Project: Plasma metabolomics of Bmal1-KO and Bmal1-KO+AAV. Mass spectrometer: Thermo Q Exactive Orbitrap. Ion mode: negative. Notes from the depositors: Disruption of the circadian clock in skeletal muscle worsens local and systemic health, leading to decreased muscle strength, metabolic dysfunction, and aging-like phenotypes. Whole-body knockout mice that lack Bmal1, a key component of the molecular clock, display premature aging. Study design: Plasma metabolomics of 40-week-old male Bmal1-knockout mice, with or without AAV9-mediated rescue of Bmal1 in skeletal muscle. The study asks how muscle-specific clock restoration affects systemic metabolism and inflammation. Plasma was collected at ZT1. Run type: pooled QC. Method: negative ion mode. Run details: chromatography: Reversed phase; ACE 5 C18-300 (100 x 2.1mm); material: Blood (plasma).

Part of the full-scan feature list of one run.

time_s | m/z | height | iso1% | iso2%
214 | 171.986 | 1.9e4 | - | -
214 | 174.002 | 1.0e5 | - | -
214 | 390.049 | 5.1e4 | - | -
214 | 197.963 | 4.3e4 | - | -
214 | 457.130 | 3.1e4 | 11 | -
214 | 119.947 | 2.6e4 | - | -
214 | 264.028 | 2.3e4 | - | -
214 | 84.990 | 4.0e4 | - | -
214 | 145.931 | 1.9e4 | - | -
216 | 88.004 | 2.1e4 | - | -
218 | 92.006 | 5.6e4 | - | -
219 | 90.027 | 4.8e4 | - | -
222 | 90.027 | 4.1e4 | - | -
223 | 93.007 | 3.0e4 | - | -
225 | 92.007 | 6.0e4 | - | -
225 | 90.027 | 5.0e4 | - | -
229 | 92.006 | 5.4e4 | - | -
231 | 92.006 | 5.0e4 | - | -
231 | 90.027 | 4.6e4 | - | -
232 | 89.991 | 7.9e4 | - | -
232 | 92.006 | 5.6e4 | - | -
234 | 90.027 | 4.3e4 | - | -
234 | 92.006 | 5.7e4 | - | -
236 | 92.006 | 5.3e4 | - | -
237 | 92.006 | 5.6e4 | - | -
238 | 90.027 | 4.1e4 | - | -
240 | 222.096 | 9.2e4 | 13 | -
240 | 93.007 | 2.8e4 | - | -
242 | 90.027 | 4.5e4 | - | -
242 | 92.006 | 5.7e4 | - | -
243 | 278.025 | 7.8e4 | - | -
244 | 200.009 | 6.1e4 | - | -
244 | 227.028 | 4.4e4 | - | -
244 | 99.008 | 3.7e4 | - | -
244 | 254.064 | 2.9e4 | - | -
244 | 346.013 | 2.6e4 | - | -
244 | 307.091 | 2.3e4 | - | -
244 | 202.006 | 2.2e4 | - | -
244 | 272.008 | 3.5e4 | 5 | -
244 | 144.055 | 2.3e4 | - | -
245 | 93.007 | 2.8e4 | - | -
246 | 89.991 | 7.0e4 | - | -
247 | 238.091 | 3.0e4 | 11 | -
247 | 240.911 | 2.1e4 | - | -
248 | 89.991 | 6.9e4 | - | -
248 | 88.003 | 2.2e4 | - | -
249 | 92.007 | 5.7e4 | - | -
250 | 90.027 | 4.9e4 | - | -
251 | 326.903 | 2.3e4 | - | -
251 | 92.006 | 5.7e4 | - | -
253 | 294.953 | 2.2e4 | - | -
253 | 188.933 | 2.3e4 | - | -
256 | 92.006 | 5.5e4 | - | -
257 | 89.991 | 8.2e4 | - | -
260 | 93.007 | 3.1e4 | - | -
262 | 72.992 | 4.0e4 | - | -
265 | 90.027 | 4.6e4 | - | -
268 | 92.006 | 5.7e4 | - | -
269 | 183.027 | 2.3e4 | - | -
273 | 72.992 | 4.1e4 | - | -
273 | 99.008 | 3.8e4 | - | -
274 | 93.007 | 2.6e4 | - | -
274 | 92.006 | 6.3e4 | - | -
279 | 92.006 | 5.4e4 | - | -
284 | 207.931 | 1.6e5 | - | -
284 | 235.926 | 1.1e5 | - | -
284 | 179.936 | 3.6e4 | - | -
285 | 89.991 | 7.3e4 | - | -
285 | 92.006 | 5.6e4 | - | -
287 | 72.992 | 4.1e4 | - | -
290 | 89.991 | 6.6e4 | - | -
290 | 92.006 | 5.7e4 | - | -
293 | 92.006 | 5.3e4 | - | -
294 | 92.007 | 5.3e4 | - | -
295 | 89.991 | 7.8e4 | - | -
296 | 90.027 | 4.6e4 | - | -
297 | 93.007 | 2.7e4 | - | -
297 | 92.007 | 5.5e4 | - | -
299 | 92.006 | 6.0e4 | - | -
299 | 90.027 | 4.2e4 | - | -
300 | 131.035 | 7.1e4 | - | -
301 | 93.007 | 2.9e4 | - | -
302 | 92.006 | 5.9e4 | - | -
305 | 92.006 | 5.8e4 | - | -
307 | 92.006 | 5.4e4 | - | -
307 | 89.991 | 8.4e4 | - | -
307 | 90.027 | 4.9e4 | - | -
307 | 93.007 | 2.8e4 | - | -
312 | 92.006 | 6.1e4 | - | -
314 | 367.102 | 4.9e4 | - | -
314 | 329.128 | 1.7e5 | 15 | 6
314 | 207.088 | 6.0e4 | 11 | -
314 | 392.124 | 3.2e4 | - | -
314 | 443.121 | 5.9e4 | 26 | 9
314 | 99.008 | 3.9e4 | - | -
315 | 365.105 | 1.3e5 | 16 | -
315 | 92.006 | 5.7e4 | - | -
317 | 90.027 | 4.7e4 | - | -
317 | 144.066 | 3.1e4 | 8 | -
319 | 93.007 | 2.7e4 | - | -
320 | 92.006 | 5.9e4 | - | -
321 | 536.896 | 2.0e4 | - | -
323 | 72.992 | 4.1e4 | - | -
325 | 89.991 | 7.6e4 | - | -
327 | 92.006 | 6.5e4 | - | -
330 | 99.008 | 3.8e4 | - | -
331 | 93.007 | 3.0e4 | - | -
331 | 92.006 | 5.5e4 | - | -
331 | 90.027 | 4.0e4 | - | -
332 | 424.920 | 2.5e4 | - | -
335 | 99.008 | 3.4e4 | - | -
335 | 93.007 | 3.1e4 | - | -
336 | 446.904 | 2.0e4 | - | -
337 | 92.006 | 6.0e4 | - | -
339 | 90.027 | 4.8e4 | - | -
341 | 72.992 | 5.6e4 | - | -
341 | 116.983 | 3.2e4 | - | -
341 | 250.075 | 6.2e4 | 12 | -
342 | 92.006 | 5.6e4 | - | -
342 | 128.035 | 5.8e4 | 4 | -
344 | 92.006 | 5.8e4 | - | -
346 | 72.992 | 7.6e4 | 3 | -
346 | 83.036 | 3.4e4 | - | -
347 | 90.027 | 4.8e4 | - | -
347 | 311.044 | 2.9e4 | 10 | -
348 | 92.006 | 5.6e4 | - | -
349 | 88.004 | 6.4e4 | - | -
349 | 89.991 | 6.3e4 | - | -
351 | 92.006 | 5.9e4 | - | -
351 | 100.985 | 3.7e4 | - | -
351 | 90.027 | 4.9e4 | - | -
352 | 89.991 | 5.1e4 | - | -
355 | 99.008 | 4.6e4 | - | -
356 | 118.998 | 4.3e4 | - | -
357 | 92.006 | 5.4e4 | - | -
357 | 205.035 | 5.1e4 | 9 | -
358 | 306.920 | 2.0e4 | - | -
358 | 520.910 | 1.9e4 | - | -
359 | 148.949 | 2.0e4 | - | -
361 | 92.006 | 5.9e4 | - | -
362 | 90.027 | 5.0e4 | - | -
362 | 92.007 | 5.6e4 | - | -
363 | 104.954 | 6.4e4 | - | -
364 | 250.075 | 4.0e4 | 16 | -
365 | 378.918 | 3.2e4 | - | -
366 | 316.947 | 8.8e4 | - | -
367 | 324.123 | 7.2e4 | 15 | -
367 | 314.094 | 5.7e4 | 12 | 36
368 | 457.137 | 3.1e4 | 23 | -
369 | 389.150 | 1.6e5 | 20 | 6
369 | 343.144 | 9.5e4 | 18 | -
369 | 406.139 | 3.8e4 | 20 | -
369 | 92.006 | 6.1e4 | - | -
369 | 221.104 | 2.1e4 | - | -
370 | 72.992 | 1.3e5 | 4 | -
370 | 130.014 | 8.4e4 | - | -
371 | 84.009 | 1.2e5 | 5 | -
371 | 452.922 | 2.8e4 | - | -
372 | 384.935 | 4.2e4 | - | -
372 | 92.007 | 6.3e4 | - | -
372 | 118.014 | 3.6e4 | - | -
373 | 283.120 | 3.8e4 | 17 | -
375 | 310.931 | 4.7e4 | - | -
376 | 90.027 | 5.2e4 | - | -
377 | 201.038 | 3.8e4 | - | -
377 | 282.105 | 1.1e5 | 8 | -
377 | 316.021 | 8.4e4 | - | -
377 | 230.047 | 4.4e4 | - | -
377 | 384.009 | 2.1e4 | - | -
378 | 374.053 | 1.0e5 | 7 | -
378 | 368.035 | 9.0e4 | - | -
378 | 284.072 | 7.7e4 | 19 | 12
378 | 431.160 | 7.1e4 | - | -
378 | 136.863 | 4.0e4 | - | -
378 | 442.041 | 3.7e4 | - | -
378 | 451.139 | 3.5e4 | 23 | -
378 | 171.089 | 3.4e4 | - | -
378 | 139.015 | 2.9e4 | - | -
378 | 324.030 | 2.3e4 | - | -
378 | 352.059 | 2.1e4 | - | -
378 | 85.004 | 2.1e4 | - | -
378 | 72.008 | 2.0e4 | - | -
378 | 305.063 | 2.0e4 | - | -
378 | 296.037 | 1.9e4 | - | -
378 | 255.069 | 1.5e5 | - | -
378 | 228.050 | 1.4e5 | - | -
378 | 153.065 | 1.3e5 | - | -
378 | 701.326 | 1.1e5 | 20 | -
378 | 294.029 | 7.7e4 | - | -
378 | 695.306 | 7.0e4 | 25 | -
378 | 147.045 | 6.6e4 | - | -
378 | 707.346 | 6.2e4 | 8 | -
378 | 249.049 | 6.0e4 | - | -
378 | 222.030 | 5.9e4 | 14 | 33
378 | 582.253 | 4.9e4 | 9 | -
378 | 351.132 | 4.2e4 | - | -
378 | 457.160 | 4.1e4 | - | -
378 | 493.128 | 4.1e4 | - | -
378 | 295.044 | 3.3e4 | - | -
378 | 186.086 | 3.2e4 | - | -
